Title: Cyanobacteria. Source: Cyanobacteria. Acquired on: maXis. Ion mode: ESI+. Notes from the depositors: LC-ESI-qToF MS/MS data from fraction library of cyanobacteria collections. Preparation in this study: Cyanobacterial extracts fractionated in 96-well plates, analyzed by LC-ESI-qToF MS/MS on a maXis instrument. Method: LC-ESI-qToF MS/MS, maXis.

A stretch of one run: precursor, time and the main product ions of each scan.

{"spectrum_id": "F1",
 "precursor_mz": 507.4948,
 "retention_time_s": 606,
 "msms": [[123.082,23],[165.125,21],[185.077,18],[193.118,18],[195.098,24],[223.136,23],[231.087,20],[235.144,19],[249.107,20],[256.300,18],[262.182,16],[267.152,18],[293.211,16],[299.054,17],[306.075,22],[334.824,18],[342.180,20],[363.257,20],[441.299,48],[445.364,18],[462.362,16],[465.344,18],[493.380,18],[493.464,18],[504.316,16],[504.368,18],[505.349,100],[505.836,38]]}

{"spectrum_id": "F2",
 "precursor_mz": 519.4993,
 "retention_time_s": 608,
 "msms": [[207.095,4],[270.309,2],[313.269,4],[517.386,100],[517.847,2]]}

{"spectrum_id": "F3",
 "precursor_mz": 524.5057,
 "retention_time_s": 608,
 "msms": [[137.057,9],[147.076,5],[184.885,6],[193.054,5],[213.118,5],[225.072,5],[232.080,5],[252.881,6],[267.163,8],[272.228,5],[273.185,5],[281.250,5],[300.143,5],[313.271,7],[331.206,5],[341.227,6],[361.328,5],[413.050,5],[422.300,5],[435.228,5],[453.656,5],[457.385,5],[507.377,6],[520.365,5],[521.367,11],[522.343,9],[522.420,5],[522.597,100]]}

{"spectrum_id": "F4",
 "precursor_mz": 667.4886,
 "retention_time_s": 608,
 "msms": [[407.225,15],[421.237,20],[422.243,34],[423.247,19],[450.275,14],[451.210,17],[452.216,15],[465.226,54],[466.232,25],[492.213,17],[503.243,81],[504.250,30],[521.289,34],[522.295,18],[537.252,18],[549.285,84],[550.287,48],[551.269,28],[565.281,17],[566.287,100],[567.290,54],[568.297,16],[575.263,49],[576.269,23],[593.276,61],[594.309,24],[649.304,27],[650.303,18]]}

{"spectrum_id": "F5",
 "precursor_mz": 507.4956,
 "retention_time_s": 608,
 "msms": [[137.097,14],[153.054,13],[194.043,12],[195.094,14],[198.188,12],[235.190,13],[246.150,11],[253.131,12],[254.285,12],[255.191,13],[262.185,16],[309.164,12],[313.274,19],[317.248,12],[319.215,16],[362.726,13],[362.763,11],[373.190,13],[382.245,12],[391.260,13],[419.299,13],[442.340,14],[463.818,13],[465.342,16],[467.387,12],[491.351,14],[504.363,22],[505.346,100]]}

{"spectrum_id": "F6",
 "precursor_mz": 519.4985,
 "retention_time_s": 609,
 "msms": [[121.102,7],[143.137,4],[172.068,5],[177.163,5],[193.173,5],[207.096,10],[227.951,5],[263.132,8],[276.192,6],[280.876,5],[290.257,4],[291.105,4],[313.277,7],[317.294,5],[345.383,5],[401.279,5],[430.433,5],[439.298,5],[456.356,5],[463.343,5],[465.303,4],[470.918,5],[488.340,4],[504.414,4],[513.822,5],[516.356,10],[517.386,100],[517.507,5]]}

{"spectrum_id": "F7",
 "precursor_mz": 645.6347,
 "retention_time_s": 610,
 "msms": [[109.064,29],[172.079,27],[180.145,26],[261.149,45],[286.182,27],[289.223,34],[297.178,28],[301.109,27],[313.267,39],[321.236,36],[333.198,57],[345.195,32],[350.280,53],[350.324,27],[353.281,27],[389.215,54],[401.295,27],[471.278,28],[507.358,40],[508.359,33],[509.268,33],[519.374,46],[551.259,28],[627.448,35],[631.445,40],[642.445,64],[643.452,100],[643.507,32]]}

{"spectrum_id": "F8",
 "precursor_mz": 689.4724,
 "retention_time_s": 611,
 "msms": [[263.120,6],[367.219,8],[420.233,4],[421.235,8],[447.260,4],[498.203,8],[503.245,6],[519.366,7],[521.289,6],[543.263,8],[544.282,4],[549.283,100],[550.286,31],[551.294,5],[552.294,5],[571.267,25],[572.267,6],[573.273,4],[587.258,5],[588.265,4],[599.264,11],[616.265,16],[617.261,9],[645.303,6],[686.460,7],[687.280,5],[687.427,6],[687.473,6]]}

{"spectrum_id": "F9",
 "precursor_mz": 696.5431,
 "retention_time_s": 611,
 "msms": [[103.053,9],[192.112,13],[199.074,9],[244.065,9],[256.097,9],[263.127,12],[283.119,8],[285.099,8],[313.272,12],[339.127,9],[348.320,8],[359.140,9],[363.189,8],[387.254,9],[391.238,8],[477.318,10],[478.230,100],[479.233,20],[480.225,33],[481.232,18],[503.331,13],[559.348,10],[579.375,10],[649.421,8],[692.463,9],[693.444,60],[693.941,8],[694.443,37]]}

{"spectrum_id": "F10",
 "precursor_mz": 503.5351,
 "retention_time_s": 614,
 "msms": [[100.078,33],[137.046,41],[137.132,30],[138.136,32],[143.028,32],[153.049,35],[180.006,38],[224.052,34],[246.185,32],[247.154,49],[263.085,36],[275.166,43],[281.111,35],[283.019,33],[291.129,37],[358.263,33],[371.179,31],[374.314,38],[390.981,41],[408.328,31],[427.503,32],[441.321,30],[463.354,41],[465.329,33],[467.362,30],[500.340,58],[500.399,100],[501.353,93]]}

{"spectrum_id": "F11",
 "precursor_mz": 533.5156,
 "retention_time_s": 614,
 "msms": [[121.098,52],[135.114,52],[153.141,53],[160.132,57],[179.137,47],[187.144,86],[203.144,56],[239.233,49],[253.832,48],[262.208,48],[290.193,59],[309.151,48],[313.265,71],[318.803,64],[329.236,56],[330.244,76],[406.335,48],[415.307,49],[435.237,51],[465.219,53],[489.806,48],[495.230,55],[496.325,56],[512.398,56],[531.313,52],[531.371,100],[531.552,63],[531.702,48]]}

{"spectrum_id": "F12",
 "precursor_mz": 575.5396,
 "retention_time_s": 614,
 "msms": [[107.049,23],[129.073,26],[149.133,24],[195.120,28],[200.016,26],[207.098,26],[231.149,23],[233.070,23],[242.229,25],[243.143,23],[271.207,30],[275.182,35],[295.198,49],[302.177,24],[305.247,32],[312.062,28],[406.917,26],[441.343,23],[446.298,26],[487.387,25],[505.360,27],[507.358,38],[511.322,25],[535.375,24],[549.292,29],[561.391,24],[572.446,23],[573.414,100]]}

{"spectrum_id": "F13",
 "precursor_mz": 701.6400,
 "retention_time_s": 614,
 "msms": [[141.161,41],[211.058,45],[226.954,48],[245.108,58],[301.213,39],[313.275,52],[341.132,35],[385.193,42],[427.112,37],[451.310,35],[463.313,68],[464.336,45],[480.228,100],[481.235,36],[491.327,38],[501.353,35],[503.333,44],[504.338,39],[543.367,52],[544.366,37],[573.337,39],[613.408,45],[615.380,35],[684.441,61],[698.472,47],[699.309,38],[699.354,39],[699.450,68]]}

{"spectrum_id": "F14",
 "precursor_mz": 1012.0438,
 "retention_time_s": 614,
 "msms": [[186.994,11],[217.115,11],[226.950,14],[229.087,11],[257.064,13],[291.158,12],[323.196,10],[325.110,11],[397.204,10],[459.304,10],[460.302,11],[466.539,16],[468.339,12],[517.386,100],[518.389,36],[519.376,54],[533.378,14],[534.215,11],[581.405,10],[631.236,11],[647.355,10],[672.272,13],[673.302,17],[701.434,10],[713.196,14],[755.488,11],[1009.557,12],[1009.613,16]]}

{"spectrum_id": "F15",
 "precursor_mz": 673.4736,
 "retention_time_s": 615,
 "msms": [[313.273,10],[331.182,13],[345.237,18],[346.241,10],[499.214,10],[519.363,100],[520.367,17],[537.223,21],[538.223,9],[554.231,13],[555.231,11],[555.266,10],[573.407,11],[583.270,23],[599.260,90],[600.265,51],[601.271,29],[602.276,11],[609.243,11],[627.256,50],[628.259,21],[631.418,25],[633.303,12],[643.452,32],[644.458,9],[655.286,24],[656.295,17],[659.449,16]]}

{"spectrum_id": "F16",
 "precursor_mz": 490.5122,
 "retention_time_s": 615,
 "msms": [[131.086,55],[138.056,59],[151.115,55],[181.044,71],[191.107,49],[234.147,53],[235.128,52],[242.278,58],[250.154,51],[254.075,56],[282.168,68],[283.142,51],[319.225,65],[333.066,53],[394.375,59],[404.274,54],[428.235,67],[430.329,52],[446.805,58],[453.337,73],[455.386,62],[477.389,100],[487.356,72],[487.366,68],[487.426,52],[487.864,53],[488.350,58],[488.840,84]]}

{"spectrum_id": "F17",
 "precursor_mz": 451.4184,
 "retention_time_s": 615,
 "msms": [[121.104,39],[143.089,38],[169.022,34],[175.112,52],[199.116,52],[223.088,42],[226.960,32],[235.131,40],[287.179,37],[313.268,36],[319.225,36],[319.307,39],[337.326,34],[341.235,36],[345.057,37],[383.304,42],[391.664,32],[409.300,32],[411.364,34],[413.254,28],[414.268,39],[448.346,100],[448.382,39],[449.355,74]]}

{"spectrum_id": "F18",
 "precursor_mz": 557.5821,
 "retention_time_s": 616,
 "msms": [[141.065,54],[157.091,54],[183.130,52],[205.080,59],[215.148,58],[231.090,48],[233.118,52],[235.125,56],[239.229,55],[283.145,58],[313.272,81],[314.273,100],[337.147,53],[349.791,49],[399.152,51],[422.872,56],[424.257,61],[436.320,51],[482.297,62],[505.455,66],[527.381,67],[528.392,58],[553.887,62],[554.359,86],[554.445,71],[554.876,55],[555.373,75],[555.433,84]]}

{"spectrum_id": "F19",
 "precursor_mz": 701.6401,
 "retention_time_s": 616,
 "msms": [[148.077,31],[231.098,57],[232.105,30],[245.115,41],[301.179,28],[313.270,33],[362.925,34],[407.273,63],[419.278,30],[427.113,35],[440.316,29],[462.332,48],[463.300,74],[464.304,33],[503.337,100],[505.339,40],[543.368,75],[544.364,32],[598.377,31],[637.400,41],[656.422,42],[673.292,32],[676.260,29],[683.449,53],[684.444,30],[698.370,35],[698.536,33],[699.440,59]]}

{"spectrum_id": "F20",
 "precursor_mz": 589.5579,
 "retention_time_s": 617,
 "msms": [[106.071,25],[118.122,26],[119.080,25],[131.088,25],[159.118,24],[167.030,25],[168.040,27],[184.882,28],[187.143,26],[203.073,24],[207.134,24],[220.101,26],[221.112,32],[257.190,34],[261.178,25],[324.227,27],[331.222,34],[334.233,24],[381.265,24],[452.206,25],[501.342,32],[529.334,41],[569.421,25],[569.476,30],[572.396,25],[586.445,38],[587.390,32],[587.457,100]]}

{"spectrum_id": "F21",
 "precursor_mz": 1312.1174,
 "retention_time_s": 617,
 "msms": [[519.363,5],[574.415,2],[615.424,2],[633.303,2],[649.301,2],[651.315,5],[652.320,5],[653.318,2],[657.432,2],[659.284,5],[659.445,3],[660.272,2],[661.460,17],[662.469,9],[663.372,3],[663.477,4],[667.311,12],[668.311,5],[669.322,2],[673.299,100],[674.300,45],[675.306,8],[676.306,2],[677.458,2]]}

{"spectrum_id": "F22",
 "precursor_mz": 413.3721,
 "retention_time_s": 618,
 "msms": [[119.087,13],[127.075,12],[135.061,13],[135.114,11],[137.134,12],[149.091,11],[159.117,13],[160.120,12],[163.047,14],[169.102,13],[171.000,19],[175.112,12],[177.998,15],[178.123,11],[179.105,11],[185.121,11],[297.243,13],[301.138,64],[302.146,13],[328.344,12],[340.309,12],[350.064,12],[352.307,12],[379.352,11],[410.361,15],[410.466,20],[411.344,100],[411.476,15]]}

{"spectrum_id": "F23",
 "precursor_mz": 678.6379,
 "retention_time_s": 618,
 "msms": [[138.029,10],[207.094,10],[211.055,14],[263.127,16],[331.184,19],[335.258,12],[407.276,22],[507.365,29],[517.384,12],[519.365,100],[520.368,41],[521.376,15],[559.397,19],[573.410,19],[574.420,12],[613.412,27],[631.421,39],[632.417,21],[641.436,12],[643.456,71],[644.455,34],[645.456,11],[659.450,19],[675.305,57],[675.469,24],[676.303,20],[676.448,10],[676.494,11]]}

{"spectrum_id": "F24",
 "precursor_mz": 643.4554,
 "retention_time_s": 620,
 "msms": [[151.108,16],[231.142,10],[245.077,10],[248.125,10],[265.227,13],[279.268,10],[293.223,10],[313.271,15],[322.248,23],[331.189,21],[332.191,13],[355.207,10],[385.201,10],[387.214,14],[405.942,12],[434.116,10],[467.189,11],[539.241,31],[539.326,18],[540.239,24],[555.421,11],[575.424,12],[616.046,10],[623.436,10],[640.420,11],[640.923,10],[641.442,50],[643.454,100]]}

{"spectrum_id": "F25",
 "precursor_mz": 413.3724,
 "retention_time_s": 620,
 "msms": [[104.055,11],[144.105,14],[145.101,14],[148.004,11],[150.136,14],[157.084,13],[171.002,13],[184.885,12],[187.146,12],[189.016,11],[215.175,12],[223.145,15],[250.267,14],[273.217,11],[294.077,16],[299.240,12],[301.137,33],[307.138,13],[316.001,12],[373.186,11],[391.839,12],[395.321,12],[397.341,17],[398.330,12],[403.915,13],[410.470,33],[411.341,100],[411.468,23]]}

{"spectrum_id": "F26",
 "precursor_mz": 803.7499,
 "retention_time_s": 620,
 "msms": [[171.005,4],[211.058,5],[214.163,4],[226.954,10],[229.116,5],[236.161,4],[237.114,4],[251.219,4],[296.136,5],[301.140,8],[345.250,4],[347.095,4],[388.160,4],[407.230,5],[413.265,100],[414.267,23],[415.272,7],[492.290,5],[552.320,4],[566.880,5],[583.421,4],[624.766,5],[671.301,4],[683.324,4],[751.935,5],[800.457,12],[801.006,4],[801.485,7]]}

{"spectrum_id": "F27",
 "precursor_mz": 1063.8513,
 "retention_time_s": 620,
 "msms": [[173.062,2],[391.260,2],[600.273,4],[621.303,3],[643.290,22],[643.455,2],[644.290,8],[645.290,5],[673.300,100],[674.301,47],[675.306,18],[676.308,4]]}

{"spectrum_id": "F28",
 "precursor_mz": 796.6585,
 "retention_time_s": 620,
 "msms": [[131.089,21],[146.057,20],[236.203,19],[277.173,19],[280.080,19],[331.182,22],[376.257,21],[405.348,21],[408.343,18],[413.264,28],[431.214,21],[444.232,26],[445.238,18],[471.337,23],[490.216,19],[504.249,100],[506.239,26],[507.240,24],[518.412,17],[523.262,21],[661.464,34],[662.469,35],[663.461,27],[668.331,34],[670.329,29],[737.436,17],[794.461,27],[794.569,21]]}

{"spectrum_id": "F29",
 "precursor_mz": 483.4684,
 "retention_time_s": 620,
 "msms": [[109.102,49],[144.060,53],[157.079,48],[165.086,49],[210.081,42],[229.143,47],[233.815,53],[248.247,40],[269.101,47],[289.288,43],[313.269,44],[314.274,40],[331.279,48],[332.105,47],[405.328,42],[412.185,44],[413.262,82],[434.365,46],[441.365,49],[443.341,59],[448.284,40],[453.291,42],[465.346,79],[465.419,67],[473.453,43],[480.551,100],[481.325,96],[481.377,95]]}

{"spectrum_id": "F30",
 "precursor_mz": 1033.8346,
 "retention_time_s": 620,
 "msms": [[205.078,3],[217.044,3],[245.117,4],[279.205,4],[377.265,3],[383.176,4],[391.319,3],[411.340,8],[412.349,4],[417.073,3],[453.266,3],[465.221,3],[495.580,6],[510.242,3],[524.146,3],[551.834,3],[572.393,5],[591.424,4],[621.317,5],[627.256,4],[643.291,100],[644.294,55],[645.288,12],[663.443,4],[673.305,10],[674.301,8],[760.440,3],[1029.647,4]]}
